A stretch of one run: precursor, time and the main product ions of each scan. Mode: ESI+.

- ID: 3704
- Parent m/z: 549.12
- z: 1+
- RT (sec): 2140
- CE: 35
mass,Rel. Int.
463.00,575
301.09,10000

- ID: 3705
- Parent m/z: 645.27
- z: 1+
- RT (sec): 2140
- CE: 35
mass,Rel. Int.
484.34,595
483.24,10000
421.18,349
365.23,478

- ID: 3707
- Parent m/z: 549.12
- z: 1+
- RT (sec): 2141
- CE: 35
mass,Rel. Int.
462.98,534
301.10,10000

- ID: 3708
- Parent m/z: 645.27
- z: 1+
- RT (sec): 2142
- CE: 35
mass,Rel. Int.
484.26,817
483.29,10000
421.19,379
365.18,445

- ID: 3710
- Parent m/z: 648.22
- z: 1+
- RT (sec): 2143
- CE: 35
mass,Rel. Int.
519.01,329
501.12,10000
483.14,1079
455.21,1168
433.13,333
340.12,569

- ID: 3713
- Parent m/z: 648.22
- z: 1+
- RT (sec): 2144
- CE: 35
mass,Rel. Int.
501.11,10000
483.20,866
455.22,1091
433.16,414
340.11,587

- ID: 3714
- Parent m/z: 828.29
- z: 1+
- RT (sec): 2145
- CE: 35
mass,Rel. Int.
775.01,1376
757.09,2000
739.13,1768
635.16,1750
611.13,1274
593.10,2104
563.08,1971
551.05,3191
533.09,2764
527.21,2365
509.24,2681
491.20,2242
489.20,1577
471.19,2078
447.20,5957
429.15,3318
423.16,4233
405.13,10000
387.24,1292
381.22,5186
373.18,1289
363.19,3975
357.12,2795
349.17,4106
339.11,7827
325.23,1639
307.22,1965
283.11,3892

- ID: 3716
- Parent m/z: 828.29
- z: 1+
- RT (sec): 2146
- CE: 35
mass,Rel. Int.
811.05,1664
793.00,1409
757.02,1978
739.15,2107
635.20,2556
593.17,2057
575.22,1482
569.13,1907
563.00,2661
551.15,3628
544.96,1902
533.04,3269
527.23,3032
509.07,3015
491.24,2563
471.15,1520
447.13,5781
429.23,3936
423.12,5015
405.15,10000
381.20,5786
373.20,1525
363.10,4075
357.16,3345
349.14,4009
339.12,8906
307.16,2026
283.21,4131

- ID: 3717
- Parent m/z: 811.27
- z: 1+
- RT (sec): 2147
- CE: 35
mass,Rel. Int.
802.03,506
801.42,408
793.65,1713
792.82,653
788.95,475
788.12,3411
737.05,9111
736.33,10000
727.68,874
723.09,1296
722.33,1416
680.49,4883
679.79,4214
666.97,313
666.10,2114
538.28,425
308.21,336

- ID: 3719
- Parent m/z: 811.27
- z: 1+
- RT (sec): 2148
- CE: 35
mass,Rel. Int.
801.70,552
793.61,919
792.71,392
788.90,343
788.12,1562
737.48,1187
736.61,10000
727.83,305
722.63,1195
680.92,655
680.05,4490
666.11,1129

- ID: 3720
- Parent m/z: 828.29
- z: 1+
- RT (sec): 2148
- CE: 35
mass,Rel. Int.
810.95,2117
792.99,2374
757.12,2642
739.18,1737
635.24,2400
593.09,2290
569.19,1722
563.07,2620
551.11,3608
545.19,1627
533.26,2898
527.05,3584
509.15,3557
491.15,2388
489.24,1602
471.27,1863
447.18,5698
429.19,3811
423.13,4390
405.15,10000
387.30,1729
381.13,4250
363.21,3372
357.16,2622
349.21,3948
339.09,8862
307.08,1853
283.21,3892

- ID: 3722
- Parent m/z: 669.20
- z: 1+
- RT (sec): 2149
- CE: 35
mass,Rel. Int.
650.98,7163
633.09,10000
615.12,2081
597.05,1072
555.07,663
549.05,949
531.15,1017
513.05,429
511.17,544
463.08,392
445.05,1721

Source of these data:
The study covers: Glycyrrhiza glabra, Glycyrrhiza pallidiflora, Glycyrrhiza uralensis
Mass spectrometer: LTQ-FT (Thermo Fisher Scientific)
Sample: isolate: KDRI2022_SE34_GG0001; organism: Glycyrrhiza glabra; tissue: leaf
Dataset: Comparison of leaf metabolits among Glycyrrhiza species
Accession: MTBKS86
